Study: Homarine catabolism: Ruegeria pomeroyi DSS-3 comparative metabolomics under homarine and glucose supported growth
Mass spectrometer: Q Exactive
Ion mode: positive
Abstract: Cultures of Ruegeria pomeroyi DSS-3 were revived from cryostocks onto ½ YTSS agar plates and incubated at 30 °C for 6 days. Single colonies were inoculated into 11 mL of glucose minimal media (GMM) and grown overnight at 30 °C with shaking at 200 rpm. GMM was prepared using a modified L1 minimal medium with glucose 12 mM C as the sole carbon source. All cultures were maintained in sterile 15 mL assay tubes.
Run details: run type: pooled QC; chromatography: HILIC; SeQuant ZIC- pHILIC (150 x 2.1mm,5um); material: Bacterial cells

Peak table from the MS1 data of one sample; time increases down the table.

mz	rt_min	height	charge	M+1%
202.9222	10.18	1.8e4	-	-
185.1287	10.18	1.6e4	-	-
199.1807	10.18	1.6e4	-	-
201.1964	10.20	2.2e4	-	-
166.0865	10.20	1.7e4	-	-
277.9612	10.21	1.9e4	-	-
291.0686	10.21	1.8e4	-	-
141.0005	10.23	4.4e4	-	-
218.9366	10.23	3.3e4	-	-
158.0814	10.24	2.1e4	-	-
162.9292	10.26	2.7e4	-	-
199.9839	10.26	2.1e4	-	-
78.9564	10.28	3.1e4	-	-
400.8878	10.28	2.0e4	-	-
60.0674	10.29	3.3e4	-	-
62.9826	10.31	8.6e4	-	-
274.0572	10.31	3.1e4	-	-
258.9166	10.31	2.4e4	-	-
179.1625	10.31	1.7e4	-	-
264.9216	10.31	1.6e4	-	-
106.0530	10.33	2.6e4	-	-
356.8806	10.33	1.8e4	-	-
130.1229	10.33	1.6e4	-	-
237.9876	10.34	1.7e4	-	-
198.9498	10.36	3.9e4	-	-
87.0641	10.36	1.6e4	-	-
168.9462	10.38	2.1e4	-	-
259.9507	10.39	3.2e4	-	-
278.9033	10.41	4.0e4	-	-
141.0005	10.41	3.8e4	-	-
206.0253	10.41	2.3e4	-	-
159.1130	10.41	1.6e4	-	-
300.9432	10.41	1.6e4	-	-
298.9091	10.42	3.9e4	-	-
205.0686	10.42	1.6e4	-	-
261.9469	10.44	1.8e4	-	-
60.0674	10.46	3.1e4	-	-
102.0667	10.47	1.3e5	-	-
117.0662	10.47	1.1e5	-	-
89.0716	10.47	1.0e5	-	-
69.0455	10.47	8.5e4	-	-
103.0871	10.47	8.4e4	-	-
112.0873	10.47	8.0e4	-	-
89.0352	10.47	8.0e4	-	-
143.0816	10.47	7.8e4	-	-
140.0820	10.47	7.7e4	-	-
91.0508	10.47	6.9e4	-	-
114.0666	10.47	6.3e4	-	-
146.0925	10.47	5.5e4	-	-
76.0764	10.47	5.3e4	-	-
115.0870	10.47	5.0e4	-	-
128.0821	10.47	5.0e4	-	-
88.0512	10.47	4.5e4	-	-
156.9908	10.47	4.5e4	-	-
131.0818	10.47	4.3e4	-	-
100.0511	10.47	4.2e4	-	-
100.0399	10.47	4.1e4	-	-
132.0770	10.47	3.9e4	-	-
126.1029	10.47	3.8e4	-	-
156.0770	10.47	3.4e4	-	-
129.1025	10.47	2.8e4	-	-
99.0922	10.47	2.7e4	-	-
130.0613	10.47	2.7e4	-	-
157.0974	10.47	2.5e4	-	-
159.0766	10.47	2.3e4	-	-
85.0403	10.47	2.3e4	-	-
272.1430	10.47	2.3e4	-	-
136.0871	10.47	2.2e4	-	-
92.0712	10.47	2.2e4	-	-
142.0612	10.47	2.1e4	-	-
154.0445	10.47	2.0e4	-	-
73.5326	10.47	2.0e4	-	-
141.0660	10.47	1.9e4	-	-
284.1971	10.50	2.1e4	-	-
316.1885	10.52	5.5e4	-	-
203.9559	10.52	2.8e4	-	-
360.1806	10.52	1.6e4	-	-
141.0004	10.54	3.9e4	-	-
102.0555	10.54	3.5e4	-	-
233.0633	10.54	2.4e4	-	-
810.1325	10.54	1.7e4	-	-
144.9276	10.55	6.3e4	-	-
164.0295	10.57	2.3e4	-	-
132.1021	10.59	3.1e4	-	-
174.0763	10.60	2.3e4	-	-
132.0430	10.60	1.7e4	-	-
141.0005	10.62	3.5e4	-	-
171.0737	10.62	3.3e4	-	-
152.0292	10.64	5.7e4	-	-
174.0112	10.64	4.5e4	-	-
234.0698	10.64	3.9e4	-	-
233.0357	10.65	2.8e4	-	-
280.9925	10.65	2.5e4	-	-
277.0965	10.65	1.7e4	-	-
131.1181	10.65	1.6e4	-	-
219.9895	10.67	2.3e4	-	-
130.0865	10.68	4.6e4	-	-
96.9579	10.70	2.2e4	-	-
276.0705	10.72	2.0e4	-	-
138.0276	10.72	1.7e4	-	-
